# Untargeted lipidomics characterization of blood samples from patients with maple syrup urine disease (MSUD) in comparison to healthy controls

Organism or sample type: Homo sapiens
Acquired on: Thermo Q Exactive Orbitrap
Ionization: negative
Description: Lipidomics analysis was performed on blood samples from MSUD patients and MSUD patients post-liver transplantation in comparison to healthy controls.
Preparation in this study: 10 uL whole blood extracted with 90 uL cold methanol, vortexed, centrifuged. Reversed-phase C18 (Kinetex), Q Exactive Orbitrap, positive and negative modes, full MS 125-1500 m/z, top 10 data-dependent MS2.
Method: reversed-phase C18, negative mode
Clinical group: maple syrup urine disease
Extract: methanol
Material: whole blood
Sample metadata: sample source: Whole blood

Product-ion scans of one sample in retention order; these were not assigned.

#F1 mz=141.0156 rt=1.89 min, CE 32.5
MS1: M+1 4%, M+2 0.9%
{"MZ": [59.012], "int": [100]}

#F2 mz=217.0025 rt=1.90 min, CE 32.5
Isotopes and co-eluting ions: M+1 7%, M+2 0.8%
{"MZ": [59.012,174.991,217.003], "int": [100,44,32]}

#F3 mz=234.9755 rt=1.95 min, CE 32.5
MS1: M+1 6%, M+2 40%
{"MZ": [59.012,207.952], "int": [100,7]}

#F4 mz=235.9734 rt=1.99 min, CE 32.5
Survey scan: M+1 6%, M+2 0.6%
{"MZ": [59.012,191.983], "int": [100,5]}

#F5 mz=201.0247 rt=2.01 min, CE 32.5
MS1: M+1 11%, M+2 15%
{"MZ": [59.012,157.035,201.025], "int": [100,7,21]}

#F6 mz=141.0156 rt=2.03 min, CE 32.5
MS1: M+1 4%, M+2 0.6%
{"MZ": [59.012], "int": [100]}

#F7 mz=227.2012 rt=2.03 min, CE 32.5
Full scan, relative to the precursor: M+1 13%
{"MZ": [69.069,227.201], "int": [2,100]}

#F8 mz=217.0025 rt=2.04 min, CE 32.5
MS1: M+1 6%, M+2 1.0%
{"MZ": [59.012,174.991,217.003], "int": [100,37,27]}

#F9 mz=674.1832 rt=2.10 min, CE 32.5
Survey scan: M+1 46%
{"MZ": [66.967,75.889,111.914,158.890,240.113,464.366,511.161,526.183,570.173,602.161,671.137], "int": [14,14,13,15,15,16,57,22,22,100,18]}

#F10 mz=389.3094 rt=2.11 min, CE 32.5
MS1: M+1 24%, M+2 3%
{"MZ": [59.012], "int": [100]}

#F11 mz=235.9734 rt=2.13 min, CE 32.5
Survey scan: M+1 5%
{"MZ": [59.012,79.938,191.983,208.949], "int": [100,4,8,6]}

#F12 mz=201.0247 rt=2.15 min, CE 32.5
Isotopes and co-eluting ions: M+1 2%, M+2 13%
{"MZ": [59.012,157.035,201.025], "int": [100,8,24]}

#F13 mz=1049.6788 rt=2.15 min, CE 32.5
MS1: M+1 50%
{"MZ": [224.068,255.233,480.310], "int": [12,100,65]}

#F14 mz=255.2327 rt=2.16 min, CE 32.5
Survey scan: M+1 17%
{"MZ": [255.192,255.233], "int": [1,100]}

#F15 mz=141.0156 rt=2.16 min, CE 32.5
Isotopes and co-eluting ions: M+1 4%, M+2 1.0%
{"MZ": [59.012], "int": [100]}

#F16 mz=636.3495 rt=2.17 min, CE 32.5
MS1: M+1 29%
{"MZ": [59.012,74.998,134.110,141.016,348.968,390.194,626.325], "int": [100,6,7,83,7,8,7]}

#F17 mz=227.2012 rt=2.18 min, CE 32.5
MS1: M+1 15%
{"MZ": [64.917,82.080,98.099,108.109,139.018,227.201], "int": [1,1,1,1,2,100]}

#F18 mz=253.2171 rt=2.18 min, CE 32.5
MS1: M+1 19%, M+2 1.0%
{"MZ": [253.163,253.217], "int": [1,100]}

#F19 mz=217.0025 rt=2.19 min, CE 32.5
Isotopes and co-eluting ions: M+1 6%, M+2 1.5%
{"MZ": [59.012,174.992,217.002], "int": [100,40,25]}

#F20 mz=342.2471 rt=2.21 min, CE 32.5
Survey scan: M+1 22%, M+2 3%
{"MZ": [83.952,118.888,118.942,193.926], "int": [100,83,90,85]}

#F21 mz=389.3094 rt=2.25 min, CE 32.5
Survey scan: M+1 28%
{"MZ": [59.012], "int": [100]}

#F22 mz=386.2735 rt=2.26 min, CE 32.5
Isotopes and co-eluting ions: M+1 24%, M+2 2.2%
{"MZ": [56.331,88.771,91.567,139.687,147.663,160.708,200.270,289.324,304.237,328.075,335.441], "int": [57,54,100,59,74,65,67,64,93,69,76]}

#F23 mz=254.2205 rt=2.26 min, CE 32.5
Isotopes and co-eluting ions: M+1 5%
{"MZ": [53.534,58.462,73.414,77.291,83.539,85.769,91.567,121.785,123.680,144.864,185.067,205.578,254.221], "int": [4,3,4,4,4,4,7,4,4,4,5,5,100]}

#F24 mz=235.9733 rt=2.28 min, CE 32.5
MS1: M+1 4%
{"MZ": [59.012,132.048,191.983,208.949], "int": [100,6,8,6]}

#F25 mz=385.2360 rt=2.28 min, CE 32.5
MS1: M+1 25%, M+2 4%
{"MZ": [58.871,59.012,59.607,91.566,93.259,94.239,94.769,96.405,97.702,162.702,259.243,303.233], "int": [5,30,5,28,6,5,5,6,5,6,7,100]}

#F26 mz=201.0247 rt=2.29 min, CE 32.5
{"MZ": [59.012,157.035,201.025], "int": [100,9,22]}

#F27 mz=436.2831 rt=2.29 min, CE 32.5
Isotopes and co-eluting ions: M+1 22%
{"MZ": [78.957,122.000,140.010,152.995,196.037,239.238,375.230,436.283], "int": [100,4,64,6,82,62,9,97]}

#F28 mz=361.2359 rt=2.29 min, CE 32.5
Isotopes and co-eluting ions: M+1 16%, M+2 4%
{"MZ": [59.012,279.233,361.236], "int": [20,100,5]}

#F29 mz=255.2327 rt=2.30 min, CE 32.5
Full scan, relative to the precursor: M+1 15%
{"MZ": [255.176,255.191,255.233], "int": [1,1,100]}

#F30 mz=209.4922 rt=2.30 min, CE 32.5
{"MZ": [74.229,91.567,104.625,111.093,121.950,197.695], "int": [70,100,67,71,69,73]}

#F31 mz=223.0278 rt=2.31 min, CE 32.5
{"MZ": [56.070,59.012,61.046,67.041,74.989,94.054,141.015,215.106,223.028], "int": [2,18,2,2,2,2,3,3,100]}

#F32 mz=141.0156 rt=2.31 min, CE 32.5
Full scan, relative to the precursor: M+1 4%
{"MZ": [59.012], "int": [100]}

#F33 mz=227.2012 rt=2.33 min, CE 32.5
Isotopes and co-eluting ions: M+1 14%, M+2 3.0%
{"MZ": [63.904,115.034,227.201], "int": [2,3,100]}

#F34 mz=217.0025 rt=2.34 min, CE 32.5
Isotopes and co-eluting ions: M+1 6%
{"MZ": [59.012,174.991,217.002], "int": [100,34,29]}

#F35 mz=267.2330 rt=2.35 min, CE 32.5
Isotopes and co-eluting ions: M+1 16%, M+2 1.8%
{"MZ": [66.997,160.891,267.233], "int": [1,1,100]}

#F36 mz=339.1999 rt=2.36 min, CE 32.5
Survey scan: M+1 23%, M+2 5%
{"MZ": [55.750,67.484,82.565,91.563,91.569,107.645,133.167,183.011,185.484,339.200], "int": [1,2,2,3,5,2,2,9,2,100]}

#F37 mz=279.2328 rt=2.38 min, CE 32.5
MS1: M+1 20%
{"MZ": [59.012,279.233], "int": [1,100]}

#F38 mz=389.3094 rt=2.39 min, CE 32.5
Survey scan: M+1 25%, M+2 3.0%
{"MZ": [59.012], "int": [100]}

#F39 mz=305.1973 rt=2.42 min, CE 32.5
{"MZ": [54.051,59.012,67.942,141.015,219.087,261.260,289.166,305.199], "int": [6,49,6,14,100,13,51,82]}

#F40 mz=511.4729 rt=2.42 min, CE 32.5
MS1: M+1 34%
{"MZ": [255.233], "int": [100]}

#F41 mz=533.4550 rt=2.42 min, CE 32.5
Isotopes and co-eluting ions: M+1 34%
{"MZ": [255.233,533.456], "int": [100,12]}

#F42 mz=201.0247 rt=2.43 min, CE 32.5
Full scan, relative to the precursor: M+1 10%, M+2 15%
{"MZ": [59.012,157.034,201.025], "int": [100,9,26]}

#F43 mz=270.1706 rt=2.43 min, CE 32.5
{"MZ": [50.868,52.856,91.565,138.298,141.525,144.133,193.316], "int": [36,42,100,47,50,56,59]}

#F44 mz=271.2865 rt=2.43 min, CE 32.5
{"MZ": [178.212,234.200,271.287], "int": [3,3,100]}

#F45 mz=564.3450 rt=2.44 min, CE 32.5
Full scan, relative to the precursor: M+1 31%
{"MZ": [59.081,101.023,483.584,516.654,564.345], "int": [7,8,9,11,100]}

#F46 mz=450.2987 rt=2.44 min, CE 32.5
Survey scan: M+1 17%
{"MZ": [63.006,72.996,78.957,140.010,172.158,196.038,226.936,253.254,323.397,389.844,425.695,450.298], "int": [8,9,58,38,12,50,13,43,9,11,12,100]}

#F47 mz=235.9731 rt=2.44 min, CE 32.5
{"MZ": [59.012,79.938,120.150,132.048,191.231,191.983,208.949], "int": [100,8,5,7,5,8,6]}

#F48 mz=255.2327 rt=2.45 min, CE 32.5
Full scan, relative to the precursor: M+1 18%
{"MZ": [255.233], "int": [100]}

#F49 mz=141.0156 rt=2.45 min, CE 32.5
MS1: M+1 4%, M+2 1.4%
{"MZ": [59.012], "int": [100]}

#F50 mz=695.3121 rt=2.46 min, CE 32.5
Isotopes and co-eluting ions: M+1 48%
{"MZ": [59.012,695.312], "int": [100,15]}

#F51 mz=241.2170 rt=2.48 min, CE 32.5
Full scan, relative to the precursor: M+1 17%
{"MZ": [171.798,225.025,241.217], "int": [4,8,100]}

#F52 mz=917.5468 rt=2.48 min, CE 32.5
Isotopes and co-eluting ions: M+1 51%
{"MZ": [281.249], "int": [100]}

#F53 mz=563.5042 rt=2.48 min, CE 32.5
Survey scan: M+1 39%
{"MZ": [281.248], "int": [100]}

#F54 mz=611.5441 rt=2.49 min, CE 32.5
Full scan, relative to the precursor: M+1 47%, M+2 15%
{"MZ": [281.249], "int": [100]}

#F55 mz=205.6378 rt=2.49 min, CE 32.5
{"MZ": [63.013,63.016,99.973,136.020], "int": [100,86,93,99]}

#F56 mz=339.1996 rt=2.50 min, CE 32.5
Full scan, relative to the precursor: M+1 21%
{"MZ": [62.891,115.001,163.111,183.011,339.200], "int": [1,1,16,9,100]}

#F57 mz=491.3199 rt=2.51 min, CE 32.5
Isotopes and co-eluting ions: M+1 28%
{"MZ": [88.019,96.958,238.850,242.058,388.059,464.283,491.319], "int": [4,10,4,5,5,5,100]}

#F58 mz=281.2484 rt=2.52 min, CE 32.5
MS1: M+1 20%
{"MZ": [281.249], "int": [100]}

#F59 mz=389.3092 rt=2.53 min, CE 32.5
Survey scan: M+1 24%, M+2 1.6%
{"MZ": [59.012], "int": [100]}

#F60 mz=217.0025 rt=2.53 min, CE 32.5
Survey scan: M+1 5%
{"MZ": [59.012,174.991,217.002], "int": [100,40,28]}

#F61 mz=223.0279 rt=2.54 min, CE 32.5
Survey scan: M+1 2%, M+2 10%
{"MZ": [59.012,98.119,141.850,202.189,223.028], "int": [39,6,6,7,100]}

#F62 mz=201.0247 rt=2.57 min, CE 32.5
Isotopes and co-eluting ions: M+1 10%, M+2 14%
{"MZ": [59.012,87.007,157.034,201.025], "int": [100,4,8,24]}

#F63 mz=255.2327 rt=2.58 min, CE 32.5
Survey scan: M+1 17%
{"MZ": [255.233,255.288], "int": [100,1]}

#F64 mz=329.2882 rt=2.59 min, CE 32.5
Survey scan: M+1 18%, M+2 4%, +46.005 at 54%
{"MZ": [56.084,74.989,110.093,116.845,242.021,311.277,313.258,329.288], "int": [4,8,4,5,5,10,6,100]}

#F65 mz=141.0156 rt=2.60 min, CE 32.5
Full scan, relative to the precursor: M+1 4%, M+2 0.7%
{"MZ": [59.012], "int": [100]}

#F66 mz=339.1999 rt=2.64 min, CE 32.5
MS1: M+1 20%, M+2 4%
{"MZ": [84.045,183.011,339.200], "int": [2,7,100]}

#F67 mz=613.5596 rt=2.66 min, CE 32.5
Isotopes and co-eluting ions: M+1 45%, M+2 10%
{"MZ": [283.264], "int": [100]}

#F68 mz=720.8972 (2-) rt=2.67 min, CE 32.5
{"MZ": [101.023,106.739,113.023,140.296,143.033,170.046,290.087,301.829,347.856,581.184,720.904,860.619,964.071,1151.709,1190.650], "int": [24,10,20,9,10,10,100,10,11,39,11,21,11,16,13]}

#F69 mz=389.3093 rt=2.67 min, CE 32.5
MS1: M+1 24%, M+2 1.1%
{"MZ": [59.012], "int": [100]}

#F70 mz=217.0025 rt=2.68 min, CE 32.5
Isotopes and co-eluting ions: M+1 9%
{"MZ": [59.012,174.991,217.002], "int": [100,45,25]}

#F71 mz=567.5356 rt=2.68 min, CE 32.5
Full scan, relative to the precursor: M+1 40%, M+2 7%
{"MZ": [283.264], "int": [100]}

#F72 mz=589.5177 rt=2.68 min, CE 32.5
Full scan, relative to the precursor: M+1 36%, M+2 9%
{"MZ": [283.264,589.516], "int": [100,10]}

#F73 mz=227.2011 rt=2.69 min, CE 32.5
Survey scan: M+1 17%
{"MZ": [52.952,204.887,227.201], "int": [3,4,100]}

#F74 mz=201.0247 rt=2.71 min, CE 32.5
{"MZ": [59.012,87.007,157.035,159.014,201.025], "int": [100,6,8,4,21]}
